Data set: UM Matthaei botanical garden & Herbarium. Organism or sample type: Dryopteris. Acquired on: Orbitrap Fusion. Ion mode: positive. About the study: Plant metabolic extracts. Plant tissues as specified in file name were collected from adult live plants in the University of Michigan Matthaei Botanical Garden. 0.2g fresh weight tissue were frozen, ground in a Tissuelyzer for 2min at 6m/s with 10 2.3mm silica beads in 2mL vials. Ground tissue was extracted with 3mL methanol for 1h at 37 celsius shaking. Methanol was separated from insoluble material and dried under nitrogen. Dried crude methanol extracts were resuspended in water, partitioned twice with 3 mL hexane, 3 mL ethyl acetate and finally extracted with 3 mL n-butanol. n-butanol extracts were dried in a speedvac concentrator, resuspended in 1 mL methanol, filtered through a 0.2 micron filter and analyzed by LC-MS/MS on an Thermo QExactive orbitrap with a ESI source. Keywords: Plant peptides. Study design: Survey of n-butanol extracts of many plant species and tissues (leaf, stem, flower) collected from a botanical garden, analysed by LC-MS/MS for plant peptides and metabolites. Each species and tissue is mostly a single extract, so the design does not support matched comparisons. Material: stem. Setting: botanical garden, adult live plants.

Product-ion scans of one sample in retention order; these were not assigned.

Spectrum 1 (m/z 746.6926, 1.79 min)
LARGE [> 30 %]	274.873	122.925	206.886	290.847
MEDIUM [5–30 %]	190.912	258.900
SMALL [≤ 5 %]	342.860	358.836	426.820	250.754	340.083	410.849	664.597	102.938

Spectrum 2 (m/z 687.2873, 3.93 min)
LARGE [> 30 %]	687.287	432.176	414.166
MEDIUM [5–30 %]	388.149	643.260	396.155	583.239	370.140	669.277	642.264
SMALL [≤ 5 %]	565.230	501.200	368.161	484.172	527.215	457.170	440.144	483.190	601.251	466.161	491.191	256.119

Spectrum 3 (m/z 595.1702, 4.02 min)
LARGE [> 30 %]	287.055	139.039	127.039
MEDIUM [5–30 %]	409.091	163.039	425.085	123.044	379.081	247.060	275.054	283.060	271.059	457.111	313.070	299.054	301.068	427.100	337.071	433.112	325.070	397.092	415.101

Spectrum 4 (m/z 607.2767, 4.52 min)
LARGE [> 30 %]	607.275	577.265
MEDIUM [5–30 %]	408.189	438.204	334.898	334.861
SMALL [≤ 5 %]	423.050	409.713	224.778	339.222	171.224	402.862	82.902	334.948

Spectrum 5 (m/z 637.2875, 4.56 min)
LARGE [> 30 %]	637.286	607.275	452.182
MEDIUM [5–30 %]	482.190	398.171	334.867	334.904
SMALL [≤ 5 %]	536.613	468.173	267.831	302.259	311.665	155.989	65.068

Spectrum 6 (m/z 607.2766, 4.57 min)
LARGE [> 30 %]	607.276	577.265
MEDIUM [5–30 %]	408.191	589.263	561.166	438.203	382.211	412.224	420.193	559.257
SMALL [≤ 5 %]	417.121	364.202	394.213	389.790

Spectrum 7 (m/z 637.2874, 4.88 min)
LARGE [> 30 %]	482.192	452.181
MEDIUM [5–30 %]	398.171	331.093	468.179	261.086	637.289	408.190	619.274
SMALL [≤ 5 %]	500.199	305.115	589.261	456.211	470.189	392.844

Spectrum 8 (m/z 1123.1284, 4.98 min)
LARGE [> 30 %]	627.016	503.027	626.013	287.053	400.994
MEDIUM [5–30 %]	485.015	358.984	299.054	467.007	589.024	424.996	436.995	376.996	553.000	372.963	448.992	571.014	527.025	399.987	509.016	455.008	479.009

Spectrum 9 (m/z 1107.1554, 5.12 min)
LARGE [> 30 %]	547.075	815.112	487.054	361.023	565.086
MEDIUM [5–30 %]	529.065	611.050	505.067	413.018	403.032	417.048	629.055	399.038	379.034	385.024	343.013	427.031	573.064	570.094	367.014	773.098	445.044

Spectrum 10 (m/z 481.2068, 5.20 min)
LARGE [> 30 %]	481.201	437.215
MEDIUM [5–30 %]	289.053	463.189	137.060	395.204
SMALL [≤ 5 %]	334.943	233.150	271.041	334.979	245.062	377.193	419.195	184.834	283.265	175.148	82.911	426.194	280.816	305.855

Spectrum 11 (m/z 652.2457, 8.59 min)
LARGE [> 30 %]	372.989	313.273	611.217
MEDIUM [5–30 %]	298.950	385.202	354.978	336.967	312.967	329.178	198.968	230.995	280.942	593.207	262.930	551.196	347.186	318.958	270.956	414.015
SMALL [≤ 5 %]	273.007	300.941	233.011

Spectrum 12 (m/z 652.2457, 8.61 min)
LARGE [> 30 %]	372.988	313.273	611.217	298.953	385.202
MEDIUM [5–30 %]	336.967	335.135	354.979	262.930	312.967	198.969	270.957	230.994	329.176	471.240	575.200	373.032	347.182	551.197	593.210	509.614	429.434
